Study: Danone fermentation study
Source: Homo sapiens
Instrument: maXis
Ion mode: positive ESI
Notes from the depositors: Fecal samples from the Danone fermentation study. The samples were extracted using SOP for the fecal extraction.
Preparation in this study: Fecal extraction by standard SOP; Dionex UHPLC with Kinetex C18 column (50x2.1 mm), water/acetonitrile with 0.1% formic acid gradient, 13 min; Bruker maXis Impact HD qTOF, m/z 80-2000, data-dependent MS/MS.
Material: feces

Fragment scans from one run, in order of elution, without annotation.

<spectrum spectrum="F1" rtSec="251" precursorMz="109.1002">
<mz_values>81.0673 87.0003 98.9376 109.1007</mz_values>
<intensity_values>90 67 27 999</intensity_values>
</spectrum>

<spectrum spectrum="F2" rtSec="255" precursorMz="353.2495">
<mz_values>147.1142 157.0991 163.0704 199.1500 225.1662 243.1359 307.2417 336.2410 351.2156 353.2450</mz_values>
<intensity_values>140 116 172 150 120 216 122 155 257 999</intensity_values>
</spectrum>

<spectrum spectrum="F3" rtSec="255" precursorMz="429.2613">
<mz_values>83.0820 109.0639 133.0977 139.0786 155.0896 184.0755 282.0877 401.0872 427.2479 429.2589</mz_values>
<intensity_values>37 39 57 39 37 38 41 47 105 999</intensity_values>
</spectrum>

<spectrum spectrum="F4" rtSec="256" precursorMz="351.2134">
<mz_values>83.0850 99.0119 169.1077 193.1575 215.0126 225.1125 229.9235 292.6858 349.1754 351.2138</mz_values>
<intensity_values>37 32 33 35 33 40 36 39 36 999</intensity_values>
</spectrum>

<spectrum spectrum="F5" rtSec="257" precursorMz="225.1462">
<mz_values>79.1037 97.9691 160.9773 175.0273 197.0161 202.1025 206.1313 211.1132 213.0865 225.1469</mz_values>
<intensity_values>74 127 76 74 74 107 78 72 86 999</intensity_values>
</spectrum>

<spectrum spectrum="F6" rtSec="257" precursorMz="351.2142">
<mz_values>114.0892 151.0962 248.1053 251.1040 317.1815 318.1780 332.2091 349.1002 349.2001 351.2150</mz_values>
<intensity_values>53 48 40 50 43 57 41 42 87 999</intensity_values>
</spectrum>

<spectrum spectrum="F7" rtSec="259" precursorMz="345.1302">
<mz_values>105.0333 135.0444 149.0618 152.0423 163.0746 164.0768 179.0652 193.1227 211.1324 345.1341</mz_values>
<intensity_values>348 64 143 55 843 103 92 138 60 999</intensity_values>
</spectrum>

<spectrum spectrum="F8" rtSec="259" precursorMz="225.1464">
<mz_values>123.0731 149.0258 166.0971 193.0940 201.0414 202.0981 203.1155 207.1355 211.1119 225.1443</mz_values>
<intensity_values>162 101 95 95 98 199 95 121 113 999</intensity_values>
</spectrum>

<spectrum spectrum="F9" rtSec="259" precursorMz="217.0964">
<mz_values>95.0503 105.0296 121.0996 127.9634 159.0548 164.9670 171.0469 180.1580 197.0122 217.0984</mz_values>
<intensity_values>66 160 42 51 58 44 49 49 107 999</intensity_values>
</spectrum>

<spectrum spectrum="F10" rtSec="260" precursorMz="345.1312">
<mz_values>105.0310 135.0428 149.0574 163.0743 164.0799 179.0670 245.1901 275.1186 303.0175 345.1302</mz_values>
<intensity_values>231 138 238 999 96 221 66 42 72 541</intensity_values>
</spectrum>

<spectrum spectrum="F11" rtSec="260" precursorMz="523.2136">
<mz_values>143.1038 159.0763 458.6557 463.1982 498.5105 520.2990 520.3474 521.2352 521.3078 523.2155</mz_values>
<intensity_values>77 73 77 303 127 101 85 77 230 999</intensity_values>
</spectrum>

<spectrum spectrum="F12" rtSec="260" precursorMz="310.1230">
<mz_values>100.0205 116.0148 118.0314 166.9560 184.9656 223.0178 254.0608 279.0840 293.2166 310.1216</mz_values>
<intensity_values>378 370 327 999 87 255 177 97 93 222</intensity_values>
</spectrum>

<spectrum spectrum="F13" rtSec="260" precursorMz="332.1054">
<mz_values>140.0128 142.0089 149.0594 150.0597 177.0277 195.0342 276.0450 282.0843 294.2115 332.1050</mz_values>
<intensity_values>342 41 920 44 237 41 35 39 32 999</intensity_values>
</spectrum>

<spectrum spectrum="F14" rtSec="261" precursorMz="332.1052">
<mz_values>120.9635 139.9826 140.0128 141.0161 149.0584 150.0614 177.0290 195.0368 260.0979 332.1057</mz_values>
<intensity_values>52 40 192 41 767 43 312 93 37 999</intensity_values>
</spectrum>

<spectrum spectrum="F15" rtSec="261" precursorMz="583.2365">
<mz_values>143.0884 201.1312 332.1068 343.1514 403.1786 463.1889 523.2141 524.2161 580.3610 583.2366</mz_values>
<intensity_values>44 59 64 67 45 102 177 61 61 999</intensity_values>
</spectrum>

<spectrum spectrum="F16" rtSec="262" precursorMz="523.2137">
<mz_values>117.0686 143.0839 183.1141 343.1595 463.1911 507.4906 520.3533 521.2885 521.3369 523.2158</mz_values>
<intensity_values>111 102 89 97 160 94 84 92 132 999</intensity_values>
</spectrum>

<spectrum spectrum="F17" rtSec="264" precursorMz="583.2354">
<mz_values>128.0636 143.0844 183.1174 297.1251 463.1895 523.2155 524.2203 580.3354 580.3778 583.2391</mz_values>
<intensity_values>35 59 33 40 134 141 53 28 27 999</intensity_values>
</spectrum>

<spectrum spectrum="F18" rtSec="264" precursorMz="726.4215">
<mz_values>149.0594 313.1852 406.2429 419.2809 478.2693 479.2811 480.2840 602.3430 604.3556 726.4187</mz_values>
<intensity_values>128 136 125 145 999 296 200 157 145 935</intensity_values>
</spectrum>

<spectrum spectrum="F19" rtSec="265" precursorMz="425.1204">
<mz_values>105.0329 107.0835 159.1121 160.9906 163.0760 217.0658 423.1785 423.2444 423.3295 425.1209</mz_values>
<intensity_values>101 65 78 61 79 76 94 134 61 999</intensity_values>
</spectrum>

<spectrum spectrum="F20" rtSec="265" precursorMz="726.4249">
<mz_values>131.0876 241.1065 374.2779 478.2710 479.2739 480.2884 602.3495 604.3588 605.3678 726.4202</mz_values>
<intensity_values>98 72 72 999 329 113 211 112 88 733</intensity_values>
</spectrum>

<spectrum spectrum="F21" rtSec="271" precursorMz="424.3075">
<mz_values>145.1015 157.1000 185.1270 213.1643 239.1785 240.1821 355.2628 356.2648 371.2591 373.2733</mz_values>
<intensity_values>73 63 82 102 76 60 999 140 104 461</intensity_values>
</spectrum>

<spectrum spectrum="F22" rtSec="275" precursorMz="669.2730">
<mz_values>169.1019 227.1434 261.1106 337.1048 338.1052 353.1004 549.2307 609.2501 610.2566 669.2723</mz_values>
<intensity_values>88 82 75 578 136 387 98 208 96 999</intensity_values>
</spectrum>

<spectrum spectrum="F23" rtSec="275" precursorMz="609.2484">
<mz_values>227.1397 287.1698 338.1233 347.1991 429.1926 489.2053 490.2160 549.2175 550.2305 609.2529</mz_values>
<intensity_values>101 102 86 92 116 138 115 135 133 999</intensity_values>
</spectrum>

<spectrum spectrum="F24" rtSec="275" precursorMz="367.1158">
<mz_values>185.0856 233.0778 244.0996 247.1364 254.1732 335.2511 361.8776 365.1342 365.2091 367.1188</mz_values>
<intensity_values>26 51 22 26 27 25 24 999 23 165</intensity_values>
</spectrum>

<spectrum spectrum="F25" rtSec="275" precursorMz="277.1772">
<mz_values>95.0721 149.0130 169.0612 179.1135 221.0963 226.2839 246.1441 257.0980 275.2778 277.1783</mz_values>
<intensity_values>80 73 85 99 90 73 78 87 113 999</intensity_values>
</spectrum>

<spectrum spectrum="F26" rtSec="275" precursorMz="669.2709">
<mz_values>227.1448 261.1090 337.1032 353.1024 369.1674 489.2099 549.2313 609.2498 610.2469 669.2734</mz_values>
<intensity_values>62 37 63 92 40 49 53 228 50 999</intensity_values>
</spectrum>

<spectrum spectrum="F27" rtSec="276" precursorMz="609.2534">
<mz_values>169.1009 227.1388 261.1095 309.1185 337.1034 429.1852 489.2112 549.2274 606.2551 609.2526</mz_values>
<intensity_values>105 151 145 83 91 105 242 304 75 999</intensity_values>
</spectrum>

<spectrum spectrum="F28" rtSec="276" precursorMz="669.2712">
<mz_values>143.0834 169.1006 227.1402 337.1056 353.1019 489.2073 549.2328 609.2518 610.2544 669.2717</mz_values>
<intensity_values>36 43 32 70 65 38 57 113 51 999</intensity_values>
</spectrum>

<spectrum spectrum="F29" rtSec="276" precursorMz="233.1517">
<mz_values>105.0338 121.0987 133.9885 136.0798 196.0967 211.1166 211.1582 219.0747 222.1193 233.1511</mz_values>
<intensity_values>232 75 68 126 80 70 77 73 70 999</intensity_values>
</spectrum>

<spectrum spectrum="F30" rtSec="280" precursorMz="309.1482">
<mz_values>99.0788 105.0321 107.0496 123.0796 133.0629 162.0656 207.0791 235.0799 291.1995 309.1501</mz_values>
<intensity_values>98 90 102 77 87 164 105 133 107 999</intensity_values>
</spectrum>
